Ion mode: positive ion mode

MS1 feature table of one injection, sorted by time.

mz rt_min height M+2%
456.455 15.62 5.1e1 -
411.363 15.62 4.7e1 -
412.387 15.62 4.1e1 -
353.291 15.62 3.3e1 -
398.374 15.62 3.0e1 -
505.457 15.63 7.3e1 -
568.471 15.63 6.3e1 -
624.647 15.63 5.9e1 -
617.594 15.63 4.3e1 -
641.547 15.63 3.7e1 -
611.638 15.63 3.6e1 -
485.387 15.64 1.0e2 -
452.412 15.64 1.0e2 -
620.622 15.64 9.8e1 -
141.986 15.64 9.6e1 -
445.330 15.64 9.4e1 -
476.422 15.64 6.5e1 -
470.478 15.64 6.5e1 -
341.927 15.64 5.6e1 -
241.889 15.64 5.3e1 -
488.422 15.64 5.0e1 -
638.667 15.64 4.7e1 -
377.308 15.64 3.8e1 -
674.488 15.64 3.7e1 -
156.997 15.64 3.1e1 -
492.461 15.64 1.0e2 -
622.627 15.64 8.6e1 -
588.560 15.64 8.1e1 -
516.452 15.64 6.3e1 -
450.408 15.64 6.3e1 -
142.994 15.64 5.8e1 -
473.372 15.64 5.2e1 -
486.401 15.64 5.2e1 -
595.609 15.64 5.0e1 -
668.609 15.64 3.7e1 -
557.476 15.65 7.2e1 -
607.594 15.65 5.9e1 -
436.382 15.65 5.6e1 -
554.468 15.65 5.2e1 -
703.551 15.65 4.8e1 -
426.403 15.65 4.1e1 -
645.527 15.65 3.9e1 -
678.698 15.65 3.8e1 -
583.616 15.65 3.4e1 -
581.480 15.65 3.2e1 -
598.519 15.66 9.2e1 -
571.480 15.66 8.0e1 -
408.364 15.66 6.5e1 -
145.959 15.66 6.1e1 -
591.571 15.66 6.0e1 -
650.664 15.66 5.9e1 -
273.175 15.66 4.3e1 -
385.300 15.66 3.8e1 -
646.632 15.67 7.4e1 -
610.636 15.67 6.6e1 -
605.591 15.67 6.2e1 -
475.403 15.67 5.3e1 -
647.625 15.67 5.3e1 -
425.383 15.67 4.8e1 -
456.462 15.67 4.3e1 -
495.468 15.68 9.6e1 -
487.385 15.68 7.8e1 -
481.462 15.68 6.8e1 -
447.373 15.68 6.4e1 -
502.430 15.68 6.3e1 -
467.441 15.68 5.8e1 -
397.345 15.68 5.0e1 -
291.258 15.68 4.7e1 -
747.569 15.68 4.2e1 -
363.285 15.68 4.1e1 -
420.356 15.68 3.8e1 -
531.383 15.68 3.7e1 -
530.467 15.69 9.0e1 -
470.472 15.69 7.1e1 -
421.358 15.69 6.7e1 -
461.389 15.69 6.0e1 -
411.366 15.69 5.8e1 -
599.517 15.69 5.6e1 -
575.536 15.69 5.6e1 -
407.343 15.69 4.8e1 -
619.605 15.69 4.4e1 -
656.537 15.69 4.2e1 -
575.423 15.69 4.0e1 -
486.504 15.69 3.6e1 -
523.869 15.69 3.2e1 -
537.522 15.70 1.0e2 -
468.392 15.70 8.3e1 -
612.524 15.70 7.6e1 -
582.598 15.70 7.4e1 -
527.442 15.70 7.4e1 -
565.556 15.70 6.8e1 -
501.409 15.70 5.1e1 -
371.301 15.70 4.2e1 -
597.628 15.70 3.8e1 -
163.995 15.70 3.2e1 -
141.989 15.70 9.5e1 -
632.613 15.70 8.6e1 -
543.455 15.70 7.1e1 -
573.526 15.70 5.4e1 -
341.933 15.70 4.7e1 -
457.350 15.70 4.3e1 -
760.601 15.70 3.4e1 -
648.651 15.71 7.0e1 -
158.970 15.71 6.2e1 -
449.389 15.71 5.8e1 -
589.556 15.71 5.6e1 -
659.526 15.71 5.6e1 -
433.351 15.71 4.8e1 -
795.558 15.71 3.0e1 -
526.540 15.72 1.0e2 -
468.459 15.72 8.2e1 -
481.454 15.72 7.1e1 -
488.410 15.72 6.4e1 -
384.351 15.72 6.2e1 -
142.991 15.72 5.6e1 -
676.692 15.72 5.3e1 -
339.348 15.72 4.1e1 -
555.588 15.72 4.1e1 -
322.302 15.72 3.6e1 -
704.707 15.72 3.6e1 -
351.273 15.72 3.4e1 -
512.518 15.73 1.1e2 -
498.412 15.73 1.0e2 -
572.523 15.73 9.3e1 -
396.344 15.73 8.8e1 -
539.536 15.73 7.9e1 -
577.547 15.73 7.5e1 -
603.569 15.73 6.7e1 -
545.482 15.73 6.5e1 -
463.409 15.73 6.0e1 -
555.577 15.73 3.7e1 -
453.795 15.73 3.4e1 -
553.439 15.73 3.3e1 -
571.485 15.74 1.0e2 -
596.612 15.74 8.6e1 -
584.500 15.74 8.2e1 -
497.493 15.74 7.9e1 -
668.293 15.74 6.3e1 -
397.341 15.74 4.7e1 -
217.106 15.74 3.1e1 -
616.591 15.75 6.9e1 -
408.369 15.75 6.6e1 -
284.912 15.75 5.7e1 -
621.624 15.75 5.2e1 -
511.399 15.75 4.7e1 -
541.565 15.75 4.4e1 -
617.585 15.75 4.4e1 -
371.280 15.75 4.2e1 -
399.308 15.75 4.2e1 -
625.546 15.75 3.8e1 -
406.350 15.75 3.6e1 -
174.961 15.75 3.0e1 -
618.601 15.75 9.1e1 -
380.334 15.75 8.0e1 -
644.623 15.75 7.8e1 -
554.467 15.75 5.7e1 -
415.313 15.75 5.3e1 -
448.392 15.75 4.7e1 -
140.965 15.75 3.8e1 -
341.288 15.75 3.2e1 -
521.491 15.76 8.9e1 -
495.478 15.76 6.8e1 -
650.670 15.76 6.3e1 -
670.313 15.76 6.3e1 -
652.676 15.76 5.3e1 -
661.495 15.76 4.0e1 -
525.415 15.76 3.5e1 -
467.353 15.76 3.4e1 -
747.576 15.76 3.3e1 -
509.484 15.77 1.0e2 -
493.452 15.77 7.9e1 -
558.511 15.77 7.5e1 -
707.513 15.77 4.7e1 -
655.573 15.77 4.7e1 -
647.639 15.77 4.3e1 -
494.821 15.77 3.6e1 -
730.587 15.77 3.3e1 -
504.454 15.78 8.7e1 -
559.507 15.78 6.2e1 -
515.435 15.78 5.8e1 -
698.623 15.78 5.4e1 -
486.396 15.78 5.0e1 -
688.683 15.78 4.5e1 -
286.905 15.78 3.2e1 -
512.421 15.79 1.0e2 -
523.505 15.79 9.5e1 -
499.505 15.79 4.8e1 -
368.320 15.79 4.4e1 -
528.557 15.79 3.9e1 -
611.640 15.79 3.6e1 -
686.195 15.79 3.4e1 -
715.201 15.79 3.3e1 -
492.459 15.80 9.5e1 -
502.422 15.80 6.2e1 -
690.689 15.80 5.0e1 -
480.447 15.81 1.1e2 -
443.343 15.81 8.2e1 -
591.565 15.81 7.7e1 -
411.358 15.81 7.3e1 -
380.337 15.81 6.7e1 -
291.254 15.81 5.7e1 -
141.991 15.81 5.3e1 -
664.683 15.81 4.9e1 -
393.319 15.81 4.6e1 -
688.537 15.81 4.0e1 -
687.203 15.81 3.3e1 -
300.909 15.81 3.1e1 -
544.487 15.81 9.6e1 -
589.539 15.81 7.0e1 -
499.402 15.81 6.7e1 -
674.663 15.81 6.1e1 -
644.613 15.81 5.7e1 -
554.571 15.82 1.1e2 -
445.339 15.82 9.9e1 -
582.605 15.82 8.3e1 -
473.381 15.82 7.9e1 -
599.512 15.82 6.9e1 -
409.360 15.82 5.8e1 -
273.172 15.82 5.3e1 -
542.566 15.82 4.9e1 -
471.365 15.82 4.7e1 -
610.199 15.82 3.8e1 -
595.497 15.82 3.1e1 -
620.622 15.83 1.1e2 -
596.603 15.83 8.9e1 -
476.429 15.83 6.9e1 -
567.570 15.83 6.8e1 -
448.383 15.83 6.3e1 -
446.358 15.83 5.7e1 -
462.405 15.83 5.1e1 -
419.334 15.83 5.1e1 -
396.235 15.83 4.8e1 -
352.205 15.83 4.7e1 -
349.284 15.83 4.6e1 -
609.527 15.83 4.3e1 -
500.518 15.83 4.3e1 -
760.586 15.83 3.8e1 -
412.379 15.83 3.6e1 -
512.524 15.84 1.2e2 -
608.617 15.84 1.1e2 -
606.604 15.84 1.0e2 -
397.220 15.84 1.0e2 -
549.520 15.84 9.6e1 -
441.364 15.84 8.2e1 -
447.367 15.84 7.9e1 -
495.468 15.84 7.4e1 -
453.409 15.84 7.4e1 -
449.391 15.84 6.8e1 -
661.510 15.84 5.4e1 -
678.704 15.84 5.3e1 -
643.589 15.84 4.8e1 -
313.248 15.84 4.8e1 -
341.284 15.84 3.7e1 -
528.561 15.84 3.6e1 -
529.434 15.85 1.1e2 -
542.441 15.85 1.1e2 -
523.504 15.85 1.0e2 -
702.550 15.85 1.0e2 -
423.360 15.85 9.9e1 -
618.602 15.85 9.6e1 -
186.981 15.85 9.6e1 -
692.652 15.85 8.6e1 -
511.504 15.85 7.9e1 -
746.578 15.85 7.4e1 -
470.475 15.85 7.0e1 -
461.383 15.85 6.5e1 -
668.594 15.85 4.6e1 -
678.266 15.85 3.7e1 -
444.352 15.85 3.6e1 -
420.366 15.85 3.3e1 -
282.286 15.85 3.3e1 -
396.339 15.86 1.2e2 -
438.389 15.86 1.1e2 -
397.215 15.86 9.2e1 -
584.505 15.86 9.1e1 -
544.479 15.86 8.7e1 -
616.584 15.86 8.6e1 -
616.482 15.86 8.3e1 -
657.542 15.86 5.7e1 -
637.652 15.86 5.2e1 -
790.607 15.86 4.8e1 -
597.619 15.86 4.0e1 -
563.532 15.86 9.8e1 -
517.452 15.86 8.1e1 -
545.478 15.86 7.7e1 -
575.547 15.86 7.0e1 -
363.284 15.86 6.7e1 -
654.594 15.86 5.2e1 -
700.549 15.86 4.8e1 -
382.343 15.86 3.0e1 -
519.471 15.87 9.2e1 -
539.546 15.87 8.6e1 -
553.556 15.87 8.2e1 -
490.440 15.87 7.9e1 -
391.294 15.87 7.1e1 -
422.376 15.87 6.9e1 -
670.581 15.87 6.2e1 -
607.604 15.87 6.2e1 -
502.431 15.87 5.8e1 -
393.227 15.87 5.7e1 -
541.558 15.87 5.2e1 -
396.230 15.87 4.4e1 -
511.394 15.87 3.7e1 -
684.223 15.87 3.5e1 -
579.571 15.88 9.9e1 -
537.516 15.88 9.8e1 -
507.473 15.88 9.0e1 -
557.470 15.88 8.6e1 -
437.377 15.88 7.1e1 -
541.455 15.88 5.8e1 -
433.357 15.88 5.7e1 -
377.310 15.88 5.7e1 -
249.191 15.88 3.4e1 -
702.699 15.88 3.2e1 -
543.456 15.89 8.6e1 -
450.403 15.89 7.1e1 -
394.345 15.89 6.6e1 -
471.372 15.89 5.5e1 -
660.522 15.89 4.9e1 -
527.551 15.89 4.5e1 -
300.903 15.89 3.6e1 -
542.451 15.90 1.1e2 -
558.504 15.90 9.2e1 -
498.506 15.90 9.1e1 -
477.415 15.90 7.9e1 -
379.310 15.90 7.4e1 -
707.512 15.90 3.9e1 -
834.622 15.90 3.6e1 -
447.372 15.91 8.5e1 -
635.609 15.91 7.7e1 -
516.454 15.91 7.3e1 -
610.643 15.91 6.5e1 -
501.417 15.91 6.1e1 -
577.417 15.91 4.5e1 -
571.478 15.92 9.9e1 -
465.414 15.92 8.4e1 -
464.423 15.92 7.5e1 -
503.434 15.92 7.3e1 -
461.390 15.92 5.7e1 -
336.300 15.92 5.3e1 -
458.381 15.92 3.4e1 -
577.557 15.92 8.2e1 -
436.387 15.92 8.1e1 -
421.356 15.92 7.4e1 -
449.384 15.92 7.1e1 -
439.398 15.92 7.0e1 -
686.201 15.92 3.2e1 -
586.525 15.93 1.1e2 -
582.607 15.93 8.4e1 -
662.659 15.93 8.2e1 -
605.578 15.93 8.0e1 -
499.407 15.93 7.5e1 -
408.363 15.93 6.5e1 -
354.294 15.93 6.0e1 -
539.435 15.93 4.4e1 -
341.281 15.93 4.1e1 -
158.966 15.93 3.2e1 -
618.594 15.94 1.0e2 -
632.620 15.94 9.0e1 -
547.500 15.94 7.8e1 -
561.521 15.94 7.6e1 -
640.572 15.94 6.2e1 -
500.418 15.94 6.1e1 -
541.549 15.94 5.7e1 -
415.303 15.94 5.4e1 -
528.553 15.94 4.5e1 -
704.699 15.94 4.3e1 -
349.290 15.94 4.2e1 -
282.281 15.94 3.1e1 -
489.420 15.95 8.7e1 -
699.616 15.95 4.4e1 -
717.576 15.95 3.8e1 -
675.662 15.95 3.6e1 -
615.514 15.96 1.0e2 -
533.485 15.96 9.4e1 -
476.414 15.96 6.4e1 -
471.364 15.96 5.4e1 -
102.092 15.96 3.8e1 -
438.393 15.97 1.1e2 -
606.605 15.97 1.1e2 -
518.470 15.97 9.2e1 -
702.560 15.97 9.2e1 -
612.526 15.97 7.7e1 -
467.419 15.97 7.0e1 -
644.614 15.97 7.0e1 -
587.536 15.97 6.5e1 -
434.369 15.97 6.4e1 -
395.341 15.97 3.9e1 -
499.400 15.97 7.3e1 -
703.550 15.97 5.4e1 -
716.559 15.97 5.0e1 -
633.625 15.97 4.9e1 -
395.234 15.97 3.8e1 -
500.527 15.97 3.5e1 -
1118.419 15.97 3.1e1 -
568.584 15.98 1.2e2 -
506.471 15.98 1.1e2 -
521.481 15.98 1.1e2 -
535.502 15.98 1.1e2 -
648.644 15.98 9.2e1 -
